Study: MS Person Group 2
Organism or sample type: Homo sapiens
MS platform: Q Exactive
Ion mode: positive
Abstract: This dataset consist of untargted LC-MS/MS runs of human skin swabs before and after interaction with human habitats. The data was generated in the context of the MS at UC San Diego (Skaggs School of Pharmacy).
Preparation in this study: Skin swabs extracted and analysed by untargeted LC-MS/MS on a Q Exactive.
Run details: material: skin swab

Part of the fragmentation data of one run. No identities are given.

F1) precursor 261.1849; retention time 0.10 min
116.0540	0.058
129.8813	0.044
148.1523	0.053
149.0233	0.618
205.1252	0.075
245.1550	0.054
261.1844	1.000

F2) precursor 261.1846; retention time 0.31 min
116.0538	0.100
136.9784	0.052
149.0234	0.652
150.0280	0.081
205.1243	0.100
261.1848	1.000

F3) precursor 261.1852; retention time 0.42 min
149.0234	0.566
205.1255	0.226
217.2053	0.059
261.1847	1.000

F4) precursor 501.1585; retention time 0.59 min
120.0810	0.198
129.1040	0.013
137.0608	0.016
166.0862	0.184
167.0916	0.012
206.0578	0.044
207.0639	0.032
238.0181	0.012
317.0838	0.194
318.0902	0.028
341.0892	0.036
369.1234	0.044
385.0909	0.037
501.1577	1.000

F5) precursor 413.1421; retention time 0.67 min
110.0722	0.024
116.0721	0.023
120.0821	0.025
136.0519	0.025
136.0774	0.019
140.0700	0.049
166.0877	0.036
185.0438	0.027
189.0537	0.027
250.0855	0.048
251.0882	0.121
252.0959	0.022
282.1488	0.067
413.1412	1.000

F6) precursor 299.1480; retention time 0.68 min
86.0978	0.056
95.0507	0.049
99.0458	0.058
110.0728	0.076
120.0824	0.057
151.0394	0.079
166.0888	0.051
167.0726	0.048
169.0497	0.118
181.0517	0.076
187.1105	0.054
241.1084	0.049
255.0577	0.051
299.1516	1.000

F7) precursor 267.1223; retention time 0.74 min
85.0298	0.273
87.0454	0.270
95.0505	0.307
95.0869	0.279
107.0869	0.236
109.0663	0.306
110.0726	0.258
120.0822	0.378
121.0660	0.237
123.0818	0.296
136.0618	0.614
167.0702	0.816
209.0781	1.000
245.0134	0.365

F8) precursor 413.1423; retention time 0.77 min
120.0816	0.016
140.0693	0.022
148.0514	0.016
166.0881	0.019
167.0718	0.016
181.0519	0.069
199.0962	0.015
225.1132	0.020
246.1277	0.024
250.0847	0.067
251.0886	0.106
282.1495	0.067
301.1460	0.017
413.1414	1.000

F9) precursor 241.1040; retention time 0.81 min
84.9603	0.105
86.0969	0.108
95.0497	0.127
99.0444	0.122
102.0917	0.106
154.9794	0.075
156.9948	0.111
165.0911	0.092
175.0050	0.112
179.0698	0.121
181.0521	0.094
198.0213	0.102
218.9957	0.113
241.1042	1.000

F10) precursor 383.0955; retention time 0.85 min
85.0293	0.014
86.0979	0.018
110.0727	0.064
120.0827	0.066
121.0861	0.014
136.0770	0.038
140.0697	0.041
184.0754	0.044
185.0420	0.164
221.0423	0.109
252.0726	0.120
294.1845	0.023
338.1783	0.055
383.0946	1.000

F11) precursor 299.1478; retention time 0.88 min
81.0713	0.032
86.0977	0.034
89.0608	0.047
90.0561	0.052
95.0504	0.033
99.0455	0.033
109.0660	0.032
116.0722	0.071
151.0408	0.059
183.1127	0.114
187.0302	0.077
203.0256	0.074
239.0914	0.034
299.1458	1.000

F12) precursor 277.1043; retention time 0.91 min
83.0502	0.211
86.0977	0.448
95.0868	0.218
97.0661	0.226
99.0452	0.240
107.0864	0.223
125.0981	0.475
143.1085	0.205
144.1036	0.613
149.0233	1.000
179.1076	0.206
207.1027	0.206
243.1252	0.217
259.1196	0.523

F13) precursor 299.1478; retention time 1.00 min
114.0929	0.065
125.0978	0.048
143.1080	0.024
151.0403	0.038
171.0868	0.023
187.0290	0.024
199.0652	0.036
217.0780	0.066
239.1027	0.025
239.1251	0.349
240.1320	0.052
241.1043	0.139
281.1406	0.090
299.1457	1.000

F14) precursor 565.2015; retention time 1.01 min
146.0598	0.211
188.0704	1.000
189.0740	0.145
205.0970	0.340
206.1035	0.043

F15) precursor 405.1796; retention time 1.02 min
167.0723	0.036
188.0704	0.142
199.0640	0.302
205.0976	0.039
217.0745	0.534
218.0777	0.055
227.0588	0.167
227.0909	0.037
235.0852	0.069
245.0695	1.000
246.0726	0.118
263.0800	0.129
341.1631	0.083
359.1738	0.091

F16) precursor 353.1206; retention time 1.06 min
86.0978	0.018
95.0507	0.021
110.0730	0.019
114.0928	0.083
120.0824	0.065
127.8764	0.017
136.0767	0.026
163.0411	0.076
187.0288	0.020
188.0735	0.017
199.0670	0.024
259.0544	0.020
295.1205	0.024
353.1204	1.000

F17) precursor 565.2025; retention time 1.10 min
144.0826	0.033
146.0599	0.204
188.0704	1.000
189.0739	0.145
205.0970	0.303
206.1003	0.044

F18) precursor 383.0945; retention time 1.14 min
78.9864	0.022
91.9517	0.024
95.0503	0.024
114.0926	0.035
120.0824	0.035
125.9730	0.026
140.0701	0.196
181.0858	0.053
185.0447	0.163
215.0613	0.029
221.0457	0.122
225.1129	0.124
254.1917	0.027
383.0949	1.000

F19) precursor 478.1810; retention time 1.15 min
113.0726	0.117
115.0883	0.070
139.0402	0.036
146.0616	0.031
159.0764	1.000
160.0815	0.088
176.1029	0.714
188.0705	0.379
189.0755	0.056
205.0974	0.183
303.0911	0.087

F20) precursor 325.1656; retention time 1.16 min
85.0296	0.021
95.0500	0.017
120.0818	0.019
121.0411	0.019
137.0607	0.016
139.0514	0.036
194.0955	0.053
265.1092	0.039
275.1063	0.023
287.0452	0.031
299.1114	0.023
307.1323	0.072
307.1600	0.044
325.1626	1.000

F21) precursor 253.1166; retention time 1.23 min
81.0712	0.059
95.0506	0.065
97.0663	0.083
99.0455	0.064
109.0661	0.074
121.0398	0.276
193.0835	0.604
194.0898	0.084
195.1027	0.069
231.0346	0.049
235.1079	1.000
236.1110	0.169
237.1263	0.065
253.1202	0.746

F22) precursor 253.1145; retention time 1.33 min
95.0506	0.036
99.0445	0.039
110.0715	0.046
121.0398	0.049
156.0769	0.039
193.0835	1.000
194.0871	0.129
235.1114	0.056
237.1270	0.038

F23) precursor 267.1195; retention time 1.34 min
93.0712	0.280
95.0507	0.380
99.0456	0.413
107.0869	0.271
109.0663	0.366
123.0819	0.270
139.0520	0.365
199.0309	0.403
207.1024	0.686
209.0157	0.312
209.0604	0.639
209.0817	0.755
227.0257	0.270
245.0112	1.000

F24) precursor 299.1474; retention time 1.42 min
86.0979	0.042
89.0613	0.029
95.0505	0.034
99.0456	0.040
109.0665	0.039
116.0722	0.056
139.0408	0.040
151.0411	0.037
229.1580	0.029
239.1281	0.028
241.1089	0.028
251.1260	0.051
281.1408	0.121
299.1463	1.000

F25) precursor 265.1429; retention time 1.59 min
105.0702	0.432
119.0857	0.563
135.0804	0.859
147.0803	0.437
159.0805	0.443
159.1167	0.494
161.0960	0.561
165.0909	0.479
175.0753	1.000
175.1116	0.508
187.1116	0.643
201.1273	0.531
203.1065	0.725
247.1325	0.725

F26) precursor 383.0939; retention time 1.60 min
85.0294	0.029
110.0725	0.028
120.0822	0.027
127.0406	0.062
137.0610	0.029
138.0561	0.051
139.0403	0.032
171.1037	0.053
183.1130	0.142
234.1234	0.109
252.1337	0.275
323.1498	0.026
325.1679	0.025
383.0934	1.000

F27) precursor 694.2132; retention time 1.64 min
139.0390	1.000
140.0441	0.070
163.0412	0.085
179.0336	0.082
245.0440	0.070
259.0644	0.071
283.0598	0.278
287.0551	0.212
299.0604	0.118
301.0707	0.187
421.0913	0.165
439.1015	0.167
440.1058	0.061
591.1488	0.093

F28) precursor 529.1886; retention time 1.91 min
86.0980	0.022
102.0917	0.040
123.0451	0.008
185.0442	0.010
185.0827	0.015
205.0471	0.034
229.0711	0.008
234.0861	0.044
235.0966	0.023
317.0836	0.172
318.0932	0.017
397.1523	0.017
513.1926	0.009
529.1887	1.000

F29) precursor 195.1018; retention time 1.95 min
93.0703	0.272
95.0496	0.226
107.0495	1.000
109.0663	0.189
119.0857	0.191
125.0598	0.178
135.0804	0.574
137.0960	0.231
138.0663	0.192
151.0387	0.394
163.0752	0.641
167.0702	0.541
179.0703	0.181
195.1043	0.937

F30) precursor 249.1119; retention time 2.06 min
99.0444	0.258
109.0663	0.281
123.0821	0.248
129.0700	0.331
131.0855	0.636
159.0803	1.000
161.0961	0.349
187.0752	0.839
189.0909	0.503
189.1272	0.260
191.0690	0.235
191.1095	0.232
204.0780	0.483
231.1012	0.337

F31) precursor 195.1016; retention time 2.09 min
93.0703	0.335
95.0496	0.339
99.0445	0.265
107.0494	0.251
107.0858	0.373
109.0651	0.355
135.0804	1.000
137.0614	0.227
137.0960	0.487
149.0961	0.381
153.0909	0.335
177.0908	0.392
179.1091	0.256
195.1042	0.808

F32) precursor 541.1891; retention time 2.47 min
151.0753	0.034
181.0495	1.000
181.0881	0.033
182.0529	0.104
199.0600	0.042
209.0807	0.041
219.1014	0.156
220.1049	0.040
223.0963	0.040
289.1065	0.059
331.1534	0.038

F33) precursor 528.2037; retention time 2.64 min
155.0701	0.043
181.0494	1.000
182.0528	0.112
199.0599	0.088
325.0915	0.079
343.1019	0.062

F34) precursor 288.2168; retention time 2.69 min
81.0704	0.610
95.0860	0.768
97.0653	0.523
99.0444	0.941
107.0871	0.529
109.0652	0.725
109.1027	0.568
137.0963	0.536
149.0981	0.611
167.1090	0.578
174.0765	0.579
207.1378	0.908
225.1520	1.000
253.1479	0.578

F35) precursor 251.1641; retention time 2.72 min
85.0654	0.516
93.0704	0.825
99.0445	0.458
109.0652	0.449
111.0808	0.647
123.0806	0.638
125.0962	0.671
133.1012	0.771
135.0805	0.354
151.1117	0.499
169.1223	0.899
175.1118	0.556
233.1534	0.546
251.1677	1.000

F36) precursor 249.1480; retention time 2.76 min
85.0653	0.255
93.0704	0.355
99.0444	0.275
109.0651	0.313
123.0806	0.343
125.0963	0.350
131.0857	0.287
133.1012	0.357
159.0804	0.303
169.1221	0.255
189.1301	0.283
191.1061	0.334
233.1531	0.257
249.1505	1.000

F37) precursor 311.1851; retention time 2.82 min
95.0859	0.218
99.0444	0.244
107.0858	0.213
109.0650	0.190
121.1013	0.170
123.0806	0.208
125.0598	0.343
125.0962	0.265
151.0389	0.854
153.0908	0.163
155.1065	0.191
209.1169	0.450
237.0906	0.334
311.1821	1.000

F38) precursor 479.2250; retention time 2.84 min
107.0509	1.000
108.0543	0.075
121.0667	0.051
131.0512	0.076
133.0668	0.210
137.0618	0.132
145.0668	0.061
147.0827	0.097
149.0620	0.100
157.0673	0.072
161.0987	0.055
173.0626	0.086
187.1149	0.227
281.1543	0.067

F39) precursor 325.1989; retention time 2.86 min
81.0704	0.059
85.0653	0.070
93.0703	0.058
95.0496	0.065
95.0859	0.081
99.0444	0.117
107.0858	0.076
109.0651	0.077
109.1014	0.067
121.1014	0.058
123.0805	0.091
125.0962	0.096
181.0495	0.060
325.1980	1.000

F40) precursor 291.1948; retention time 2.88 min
93.0703	0.597
95.0860	0.784
99.0445	1.000
107.0859	0.895
109.0651	0.730
119.0857	0.670
123.0806	0.833
125.0962	0.848
127.1118	0.858
133.1012	0.606
139.0390	0.630
149.0960	0.796
163.1117	0.710
275.1057	0.813

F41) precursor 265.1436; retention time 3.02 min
95.0496	0.281
99.0444	0.459
109.0651	0.316
119.0857	0.278
121.0398	0.277
123.0805	0.293
145.1012	0.277
161.0958	0.243
191.1065	0.275
209.1170	0.268
231.1375	0.327
247.1461	0.339
249.1520	0.419
265.1466	1.000

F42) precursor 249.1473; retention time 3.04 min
85.0653	0.108
93.0704	0.116
99.0444	0.131
105.0702	0.106
107.0859	0.120
109.0651	0.126
123.0806	0.105
131.0856	0.165
145.1011	0.189
159.0804	0.122
173.0961	0.106
191.1062	0.156
233.1535	0.108
249.1502	1.000

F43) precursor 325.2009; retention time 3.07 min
81.0704	0.375
93.0703	0.442
95.0496	0.425
99.0444	1.000
107.0858	0.614
109.0650	0.667
123.0806	0.503
125.0962	0.722
127.0754	0.458
135.0805	0.353
205.1223	0.377
289.1844	0.381
307.1897	0.375
325.2038	0.557

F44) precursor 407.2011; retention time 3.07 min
83.0497	0.043
95.0496	0.059
95.0860	0.050
99.0445	0.075
107.0870	0.051
109.0663	0.073
123.0805	0.052
125.0961	0.085
127.0755	0.048
149.0960	0.045
181.0495	0.043
251.1248	0.080
389.1921	0.077
407.2024	1.000

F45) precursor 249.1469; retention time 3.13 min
85.0653	0.208
93.0704	0.205
99.0445	0.201
105.0703	0.156
107.0859	0.170
109.0651	0.204
119.0857	0.167
131.0857	0.150
133.1012	0.196
145.1011	0.200
147.1167	0.146
189.1275	0.157
191.1064	0.174
249.1504	1.000

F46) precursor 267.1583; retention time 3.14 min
99.0444	0.372
105.0338	0.308
107.0859	0.263
123.0805	0.384
123.1184	0.316
151.0753	0.513
152.0832	0.450
166.0624	0.335
183.1015	0.375
191.1065	0.279
209.1169	0.360
233.1533	0.292
249.1522	0.342
267.1564	1.000

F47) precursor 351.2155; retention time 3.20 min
93.0703	0.049
95.0859	0.045
99.0444	0.099
107.0858	0.044
109.0650	0.073
123.0820	0.044
125.0961	0.041
135.0804	0.040
149.0959	0.039
153.0908	0.046
165.0908	0.036
183.1017	0.038
333.2107	0.043
351.2141	1.000

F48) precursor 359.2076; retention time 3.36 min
83.0861	0.843
95.0870	0.638
97.1016	0.641
99.0456	0.927
107.0859	0.649
109.0651	0.635
111.0807	0.694
125.0962	0.939
143.0702	0.910
167.0702	0.849
181.0495	0.696
209.1172	1.000
279.1951	0.686
295.1905	0.685

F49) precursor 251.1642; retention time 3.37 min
81.0704	0.524
85.0653	1.000
93.0703	0.841
99.0444	0.661
107.0495	0.883
107.0859	0.714
109.0651	0.610
123.0806	0.693
125.0961	0.594
133.1012	0.908
169.1222	0.655
175.1117	0.715
233.1534	0.527
251.1679	0.859

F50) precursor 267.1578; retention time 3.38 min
81.0704	0.501
85.0653	0.403
93.0703	0.442
95.0860	0.438
99.0444	0.717
107.0858	0.508
109.0651	0.459
121.1014	0.496
123.0806	0.587
191.1068	0.401
209.1172	0.491
231.1379	0.409
249.1483	0.697
267.1572	1.000

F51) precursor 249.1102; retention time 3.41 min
85.0653	0.095
93.0703	0.111
95.0860	0.085
99.0455	0.113
105.0702	0.100
107.0494	0.115
107.0857	0.091
109.0651	0.089
119.0857	0.077
123.0806	0.104
131.0855	0.088
133.1011	0.090
145.1011	0.106
249.1141	1.000

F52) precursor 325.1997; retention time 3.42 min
81.0704	0.766
93.0703	0.747
95.0860	0.837
99.0445	0.978
107.0859	1.000
109.0650	0.782
109.1015	0.682
119.0858	0.629
121.1014	0.640
123.0806	0.929
125.0962	0.677
127.1118	0.689
147.1168	0.647
325.2039	0.697

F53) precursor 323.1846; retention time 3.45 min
81.0704	0.187
86.0978	0.206
91.0546	0.193
93.0703	0.201
95.0495	0.191
95.0860	0.220
99.0444	0.316
107.0858	0.212
109.0650	0.256
119.0858	0.186
123.0805	0.248
125.0962	0.185
135.0804	0.327
323.1825	1.000

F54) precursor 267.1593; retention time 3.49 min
81.0705	0.516
85.0654	0.495
93.0704	0.564
95.0860	0.623
99.0445	0.702
107.0859	0.622
109.0651	0.500
121.1013	0.667
123.0805	0.516
149.0961	0.499
181.1222	0.518
209.1171	0.519
249.1479	0.590
267.1617	1.000

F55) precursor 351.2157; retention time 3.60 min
93.0704	0.152
95.0860	0.131
99.0444	0.176
101.0601	0.146
107.0858	0.142
109.0651	0.120
123.0806	0.128
125.0963	0.113
149.0961	0.137
183.1014	0.167
209.1203	0.119
293.1742	0.169
333.2057	0.159
351.2144	1.000

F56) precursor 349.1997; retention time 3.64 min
95.0859	0.037
99.0444	0.070
101.0601	0.047
107.0858	0.047
109.0651	0.045
125.0962	0.049
149.0961	0.039
175.0730	0.040
183.1016	0.052
209.1201	0.040
293.1743	0.044
315.1947	0.038
333.2057	0.061
349.1983	1.000

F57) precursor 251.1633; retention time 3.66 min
81.0704	0.265
85.0653	0.252
93.0703	0.545
95.0860	0.225
107.0858	0.271
109.0651	0.245
111.0807	0.328
123.0806	0.322
133.1012	0.416
151.1117	0.316
169.1223	0.610
175.1117	0.255
233.1532	0.270
251.1625	1.000

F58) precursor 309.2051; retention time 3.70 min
93.0703	0.234
99.0444	0.839
107.0858	0.293
109.0651	0.367
123.0806	0.324
125.0961	0.297
127.1118	0.423
155.1064	0.211
163.1115	0.257
205.1222	1.000
223.1326	0.784
273.1861	0.245
291.1947	0.661
309.2091	0.505

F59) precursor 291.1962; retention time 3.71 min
81.0704	0.513
95.0859	0.443
97.1016	0.501
99.0445	0.486
107.0858	0.705
109.0651	0.468
119.0858	0.438
121.1014	0.430
123.0806	0.502
125.0962	1.000
135.0804	0.568
149.0961	0.548
275.2050	0.510
291.1997	0.773

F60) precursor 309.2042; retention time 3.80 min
93.0703	0.670
95.0859	0.563
99.0444	0.996
99.0808	0.562
107.0858	0.834
109.1014	0.674
121.1013	0.593
123.0806	0.791
125.0962	0.765
127.1118	0.821
205.1223	0.667
223.1326	0.542
273.1843	0.560
291.1946	1.000

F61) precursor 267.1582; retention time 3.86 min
81.0704	0.139
93.0713	0.130
95.0859	0.156
97.0652	0.102
99.0444	0.175
107.0858	0.185
109.0651	0.118
121.1012	0.114
125.0977	0.114
149.0980	0.110
209.1169	0.157
231.1376	0.115
249.1521	0.160
267.1563	1.000

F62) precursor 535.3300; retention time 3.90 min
97.0652	0.034
99.0445	0.036
107.0858	0.050
109.0650	0.038
109.1014	0.033
123.0806	0.035
125.0962	0.054
137.0597	0.063
309.1665	0.044
335.1833	0.036
419.2439	0.060
477.2895	0.047
517.3190	0.055
535.3282	1.000

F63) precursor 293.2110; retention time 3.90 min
81.0704	0.738
93.0703	0.737
95.0859	0.866
99.0444	0.717
105.0702	0.654
107.0858	1.000
109.1014	0.610
119.0857	0.635
121.1013	0.643
123.0805	0.685
125.0962	0.686
151.1116	0.741
275.2047	0.640
277.2206	0.641

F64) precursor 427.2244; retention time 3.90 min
81.0705	0.225
83.0497	0.195
93.0703	0.233
95.0495	0.176
95.0859	0.234
99.0444	0.372
107.0858	0.284
109.0664	0.220
121.1013	0.172
123.0805	0.193
125.0962	0.345
127.0755	0.175
223.1361	0.178
427.2289	1.000

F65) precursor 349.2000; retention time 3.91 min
81.0704	0.126
85.0654	0.123
93.0704	0.184
95.0495	0.119
95.0860	0.200
99.0444	0.245
107.0858	0.183
109.0651	0.252
109.1015	0.175
123.0807	0.152
125.0977	0.184
135.0806	0.156
173.1195	0.205
349.2043	1.000

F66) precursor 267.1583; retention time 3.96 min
81.0704	0.343
85.0654	0.330
93.0703	0.402
95.0859	0.399
99.0444	0.463
99.0808	0.325
107.0859	0.458
121.1013	0.373
123.0806	0.321
125.0961	0.311
209.1173	0.487
231.1378	0.356
249.1482	0.443
267.1567	1.000

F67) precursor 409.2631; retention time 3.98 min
85.0654	0.374
93.0703	0.451
95.0859	0.430
99.0444	0.590
107.0859	0.568
109.0652	0.498
109.1013	0.333
121.1014	0.327
123.0807	0.544
125.0961	0.633
133.1013	0.328
149.0979	0.340
163.1116	0.324
409.2631	1.000

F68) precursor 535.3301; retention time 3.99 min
93.0703	0.042
95.0497	0.041
95.0859	0.038
107.0859	0.053
109.0651	0.042
123.0805	0.038
125.0962	0.062
137.0597	0.058
309.1671	0.061
335.1824	0.040
419.2433	0.038
477.2841	0.044
517.3197	0.049
535.3285	1.000

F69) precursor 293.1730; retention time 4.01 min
81.0705	0.694
93.0704	1.000
95.0860	0.934
99.0444	0.881
99.0809	0.613
107.0859	0.889
109.0651	0.608
109.1015	0.586
123.0419	0.718
123.0806	0.853
125.0962	0.602
127.1118	0.687
133.1012	0.655
147.1167	0.667

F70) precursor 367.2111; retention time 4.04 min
81.0705	0.261
93.0713	0.290
95.0860	0.319
97.0653	0.198
99.0445	0.722
107.0859	0.366
109.0651	0.253
109.1015	0.203
111.0808	0.225
121.1015	0.213
123.0806	0.276
125.0963	0.259
133.1012	0.213
367.2087	1.000

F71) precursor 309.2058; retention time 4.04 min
81.0704	0.643
93.0704	0.683
95.0860	0.754
99.0445	1.000
99.0809	0.536
107.0859	0.830
109.0651	0.619
119.0858	0.517
123.0807	0.732
125.0962	0.822
127.1118	0.505
149.0961	0.490
291.2003	0.921
309.2100	0.719

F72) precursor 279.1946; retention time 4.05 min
81.0705	0.360
91.0547	0.477
93.0714	0.397
95.0860	0.439
105.0714	0.508
107.0858	0.338
109.0651	0.562
117.0701	0.297
119.0858	0.291
121.1014	0.293
123.0806	0.282
125.0962	0.333
233.1332	0.356
279.1988	1.000

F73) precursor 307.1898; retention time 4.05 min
81.0704	0.329
93.0703	0.322
95.0496	0.318
95.0860	0.369
99.0444	0.410
99.0808	0.300
107.0858	0.380
109.0651	0.385
123.0805	0.371
133.1013	0.307
135.0821	0.287
289.1845	0.333
291.2003	0.559
307.1936	1.000

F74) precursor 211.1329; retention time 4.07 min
81.0341	0.975
81.0704	0.483
83.0497	0.411
83.0861	0.507
95.0496	0.538
99.0444	0.581
105.0338	0.620
107.0858	0.414
133.1012	0.557
149.0597	1.000
153.0910	0.452
175.1116	0.483
193.1223	0.873
211.1360	0.517

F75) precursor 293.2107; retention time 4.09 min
81.0705	0.503
93.0704	0.576
95.0496	0.871
95.0860	0.671
99.0809	0.467
107.0859	0.662
109.1015	0.481
119.0857	0.469
123.0807	0.488
149.0961	0.553
151.1118	1.000
163.1118	0.499
209.1172	0.891
275.2050	0.465

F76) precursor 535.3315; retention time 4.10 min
95.0496	0.052
95.0860	0.054
99.0445	0.053
107.0859	0.057
109.0651	0.055
111.0808	0.050
123.0806	0.062
125.0963	0.095
137.0597	0.066
149.0963	0.049
335.1821	0.061
419.2433	0.060
477.2826	0.050
535.3283	1.000

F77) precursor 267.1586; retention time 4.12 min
81.0705	0.775
85.0653	0.607
93.0704	0.645
95.0860	0.803
99.0445	1.000
107.0859	0.741
119.0858	0.469
121.1014	0.599
123.0806	0.587
191.1067	0.477
205.1254	0.528
231.1379	0.997
249.1485	0.777
267.1621	0.648

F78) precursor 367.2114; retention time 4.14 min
81.0704	0.292
93.0704	0.364
95.0496	0.279
95.0860	0.369
99.0445	0.575
107.0859	0.419
109.0651	0.361
109.1015	0.253
123.0806	0.312
125.0962	0.356
149.0960	0.254
205.1220	0.260
223.1362	0.261
367.2082	1.000

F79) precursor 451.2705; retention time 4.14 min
81.0705	0.106
93.0702	0.125
95.0860	0.125
99.0444	0.162
107.0859	0.132
109.0650	0.119
123.0807	0.125
125.0961	0.175
149.0963	0.101
193.1203	0.101
227.1268	0.141
351.2137	0.120
433.2609	0.099
451.2700	1.000

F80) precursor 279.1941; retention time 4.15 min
81.0704	0.579
91.0556	0.592
93.0704	0.577
95.0860	0.817
105.0702	0.820
107.0871	0.639
109.0651	1.000
123.0806	0.562
125.0961	0.718
133.1012	0.759
175.1117	0.614
193.1221	0.552
233.1327	0.599
261.1889	0.617

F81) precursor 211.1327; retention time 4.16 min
81.0341	1.000
81.0704	0.460
83.0497	0.402
83.0861	0.583
93.0703	0.337
95.0496	0.596
99.0444	0.373
105.0338	0.534
119.0857	0.351
133.1012	0.424
149.0596	0.802
175.1116	0.395
193.1222	0.952
211.1360	0.541

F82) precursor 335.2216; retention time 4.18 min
81.0704	0.318
85.0654	0.338
93.0703	0.408
95.0859	0.382
99.0445	0.323
107.0858	0.379
109.0651	0.348
111.0819	0.297
121.1028	0.300
123.0821	0.315
125.0961	0.448
133.1011	0.283
151.1118	0.300
335.2247	1.000

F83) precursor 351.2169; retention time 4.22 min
81.0704	0.131
93.0704	0.185
95.0860	0.207
99.0444	0.152
107.0858	0.193
109.0651	0.138
109.1014	0.128
111.0807	0.101
121.1013	0.136
123.0806	0.156
125.0978	0.124
133.1013	0.101
149.0981	0.108
351.2142	1.000

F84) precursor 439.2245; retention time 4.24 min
81.0705	0.121
93.0704	0.137
95.0496	0.112
95.0859	0.167
99.0445	0.109
107.0858	0.115
109.1015	0.115
123.0806	0.099
125.0963	0.131
149.0962	0.126
163.1115	0.111
213.1152	0.114
227.1272	0.112
439.2277	1.000

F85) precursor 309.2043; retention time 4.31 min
81.0704	0.610
93.0703	0.626
95.0860	0.697
99.0444	1.000
105.0702	0.587
107.0495	0.588
107.0858	0.608
123.0806	0.612
133.0648	0.665
137.0597	0.713
162.0675	0.777
193.1222	0.589
238.2161	0.683
291.1945	0.808

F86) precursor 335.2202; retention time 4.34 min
81.0704	0.059
93.0704	0.054
95.0860	0.066
99.0445	0.043
107.0858	0.064
109.0651	0.040
109.1027	0.046
119.0857	0.054
123.0806	0.047
125.0962	0.051
149.0980	0.040
151.1117	0.043
317.2150	0.052
335.2250	1.000

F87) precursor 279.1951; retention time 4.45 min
81.0705	0.893
93.0703	0.545
95.0496	0.501
95.0860	1.000
99.0808	0.442
105.0703	0.363
107.0859	0.563
109.0651	0.546
109.1028	0.554
119.0858	0.375
121.1028	0.360
149.0233	0.420
151.1118	0.737
261.1891	0.394

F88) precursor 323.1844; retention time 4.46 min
81.0705	0.464
93.0703	0.456
95.0860	0.503
99.0445	0.504
99.0808	0.428
107.0858	0.526
109.0651	0.438
109.1028	0.395
121.1013	0.355
123.0806	0.554
153.0911	0.357
165.0904	0.559
289.1844	0.380
323.1881	1.000

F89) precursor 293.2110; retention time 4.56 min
81.0705	0.723
93.0703	0.624
95.0496	0.625
95.0860	0.847
107.0858	1.000
109.1015	0.561
121.1013	0.846
123.0806	0.556
125.0962	0.744
133.1012	0.512
149.0961	0.571
151.1117	0.603
177.1637	0.963
275.2000	0.848

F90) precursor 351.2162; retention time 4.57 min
81.0704	0.218
93.0704	0.214
95.0861	0.220
99.0444	0.132
99.0809	0.129
107.0859	0.205
109.1014	0.143
119.0858	0.129
121.0399	0.170
121.1014	0.130
123.0821	0.124
125.0978	0.157
333.2135	0.205
351.2139	1.000

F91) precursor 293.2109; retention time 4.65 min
81.0704	0.729
93.0703	0.712
95.0495	0.536
95.0860	0.849
99.0808	0.619
107.0859	0.680
109.1015	0.542
119.0857	0.535
121.1013	0.632
125.0962	0.510
133.1012	0.583
151.1117	1.000
163.1117	0.625
275.2003	0.863
